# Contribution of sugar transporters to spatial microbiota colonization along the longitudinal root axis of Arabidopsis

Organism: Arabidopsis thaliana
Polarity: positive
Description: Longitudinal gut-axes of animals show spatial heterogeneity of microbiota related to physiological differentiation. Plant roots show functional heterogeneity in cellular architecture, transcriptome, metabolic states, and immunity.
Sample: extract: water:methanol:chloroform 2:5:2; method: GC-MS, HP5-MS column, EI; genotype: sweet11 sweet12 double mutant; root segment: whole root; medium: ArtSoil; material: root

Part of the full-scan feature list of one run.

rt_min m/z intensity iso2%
13.25 126.1 3.2e4 -
13.25 131.0 3.0e4 -
13.25 157.0 2.7e4 -
13.26 217.1 2.6e5 -
13.26 205.1 1.4e5 12
13.26 156.1 1.1e5 -
13.26 317.2 9.6e4 -
13.26 103.1 9.6e4 7
13.26 218.1 8.0e4 -
13.26 307.1 7.8e4 14
13.26 189.1 5.8e4 -
13.26 219.1 3.2e4 -
13.26 188.1 2.8e4 -
13.26 191.1 2.6e4 11
13.26 129.0 8.6e4 -
13.26 117.0 4.8e4 -
13.26 128.0 1.7e5 -
13.26 127.0 4.1e4 -
13.26 130.0 3.6e4 -
13.27 155.0 2.9e5 -
13.27 171.0 1.0e5 4
13.27 146.0 8.3e4 -
13.27 101.0 6.3e4 -
13.27 77.0 3.5e4 -
13.27 102.0 3.1e4 -
13.27 154.1 2.7e4 -
13.27 186.1 3.1e5 -
13.28 174.1 2.8e4 -
13.51 171.1 3.4e4 -
13.51 243.1 3.3e4 -
13.52 333.1 4.5e4 -
13.52 292.1 3.8e4 16
13.52 217.1 7.8e4 -
13.52 205.1 7.2e4 18
13.52 103.0 3.1e4 -
13.53 299.1 7.7e4 -
13.53 357.1 7.3e4 15
13.56 145.1 7.2e4 -
13.56 126.1 4.3e4 -
13.56 132.0 2.9e4 -
13.56 156.1 1.4e6 5
13.56 155.1 5.4e5 -
13.56 73.1 5.3e5 28
13.56 245.1 4.8e5 10
13.56 147.1 3.4e5 14
13.56 203.1 1.9e5 -
13.56 347.2 1.3e5 15
13.56 128.1 1.1e5 -
13.56 131.1 1.0e5 -
13.56 229.1 7.4e4 -
13.56 114.1 5.2e4 -
13.56 133.0 5.0e4 -
13.56 100.0 4.9e4 -
13.56 204.1 4.9e4 -
13.56 227.1 4.7e4 -
13.56 362.2 4.6e4 16
13.56 230.1 4.5e4 -
13.56 139.1 4.4e4 -
13.56 273.1 4.0e4 14
13.56 116.0 4.0e4 -
13.56 301.1 4.0e4 18
13.56 142.1 3.6e4 -
13.56 129.1 3.5e4 -
13.56 115.0 3.4e4 -
13.56 188.1 3.4e4 -
13.56 130.0 3.3e4 -
13.56 216.1 2.7e4 -
13.56 257.1 3.4e4 -
13.57 218.1 1.3e5 -
13.57 232.1 6.1e4 11
13.57 217.1 4.6e5 -
13.57 219.1 5.4e4 -
13.57 191.1 2.8e4 13
13.58 450.3 4.3e4 22
13.58 305.1 2.7e4 -
13.62 292.1 3.2e4 17
13.82 214.1 3.1e4 -
13.82 77.0 3.0e4 -
13.85 334.2 3.5e4 17
13.87 204.1 2.4e4 -
13.89 429.1 3.0e4 -
13.97 204.1 8.8e4 9
13.97 191.1 4.2e4 12
14.01 73.1 1.6e5 -
14.01 149.0 3.1e4 8
14.01 183.0 2.4e4 -
14.01 273.1 3.0e5 10
14.01 347.1 7.6e4 18
14.01 375.1 6.9e4 17
14.01 363.1 6.8e4 16
14.01 211.0 4.0e4 16
14.01 465.2 3.2e4 21
14.08 258.2 2.6e4 6
14.09 217.1 2.6e4 -
14.20 174.1 2.9e4 -
14.28 73.1 2.4e5 -
14.28 173.0 1.5e5 7
14.28 157.0 1.1e5 7
14.28 290.1 7.0e4 11
14.28 129.0 4.0e4 -
14.28 133.0 3.6e4 -
14.29 316.1 1.0e5 11
14.29 246.1 2.7e4 -
14.29 245.1 7.6e4 -
14.36 264.1 2.6e4 -
14.39 221.1 2.7e4 14
14.44 228.1 6.4e4 6
14.44 129.0 3.1e4 -
14.44 213.1 2.7e4 -
14.50 173.0 4.6e4 -
14.50 157.0 3.2e4 8
14.50 316.1 2.9e4 12
14.58 205.1 6.3e4 15
14.58 292.1 3.0e4 16
14.59 217.1 8.8e4 -
14.59 275.1 3.7e4 25
14.59 103.0 3.6e4 -
14.59 219.1 3.1e4 -
14.59 129.0 2.8e4 -
14.59 247.1 2.6e4 10
14.59 319.1 3.2e4 18
14.59 157.0 3.2e4 -
14.59 117.0 2.5e4 -
14.59 147.1 3.7e5 9
14.59 133.0 3.6e4 -
14.59 204.1 3.2e4 -
14.60 331.2 8.6e5 16
14.60 73.1 5.7e5 -
14.60 188.1 2.9e5 -
14.60 187.1 2.2e5 -
14.60 243.1 1.8e5 -
14.60 189.1 1.6e5 -
14.60 100.0 1.4e5 -
14.60 201.1 1.1e5 -
14.60 261.1 1.0e5 13
14.60 316.1 9.7e4 -
14.60 357.1 8.3e4 20
14.60 146.1 7.4e4 -
14.60 171.1 6.9e4 -
14.60 356.1 6.5e4 -
14.60 173.1 6.1e4 -
14.60 330.2 5.8e4 -
14.60 245.1 5.4e4 -
14.60 190.1 4.4e4 -
14.60 130.0 4.3e4 -
14.60 258.1 4.3e4 -
14.60 131.0 4.1e4 -
14.60 317.1 4.0e4 -
14.60 174.0 3.9e4 -
14.60 172.1 3.8e4 -
14.60 202.1 3.2e4 -
14.60 72.1 3.1e4 -
14.60 116.0 2.8e4 -
14.60 132.0 2.4e4 -
14.60 431.2 2.5e5 21
14.60 446.2 2.3e5 22
14.64 518.3 4.9e4 28
14.64 428.2 3.1e4 25
14.68 191.1 8.8e4 10
14.70 204.1 5.8e5 -
14.70 133.0 1.4e5 6
14.70 295.1 2.6e4 12
14.75 319.2 1.3e6 15
14.75 205.1 8.5e5 10
14.75 73.1 6.6e5 -
14.75 147.0 5.7e5 10
14.75 160.1 4.5e5 5
14.75 217.1 3.7e5 10
14.75 103.1 1.6e5 18
14.75 157.0 1.5e5 10
14.75 129.0 1.3e5 -
14.75 229.1 1.2e5 -
14.75 117.0 1.0e5 9
14.75 189.1 8.8e4 -
14.75 191.1 5.4e4 9
14.75 291.1 5.2e4 -
14.75 307.1 5.2e4 14
14.75 231.1 4.7e4 -
14.75 305.1 4.4e4 -
14.75 277.1 4.0e4 -
14.75 89.0 3.5e4 8
14.75 230.1 3.4e4 -
14.75 131.0 3.2e4 -
14.75 274.1 3.1e4 -
14.75 130.1 3.0e4 -
14.75 262.1 2.9e4 12
14.75 216.1 2.8e4 -
14.75 233.1 2.7e4 -
14.75 201.1 2.6e4 -
14.75 364.2 4.2e4 -
14.80 128.1 4.1e4 -
14.80 174.1 1.9e5 9
14.80 317.2 1.4e5 -
14.80 156.1 1.2e5 -
14.80 230.1 5.8e4 12
14.82 154.1 5.3e4 -
14.90 73.1 1.5e5 -
14.91 319.1 2.0e5 15
14.91 205.1 1.4e5 12
14.91 160.1 6.0e4 7
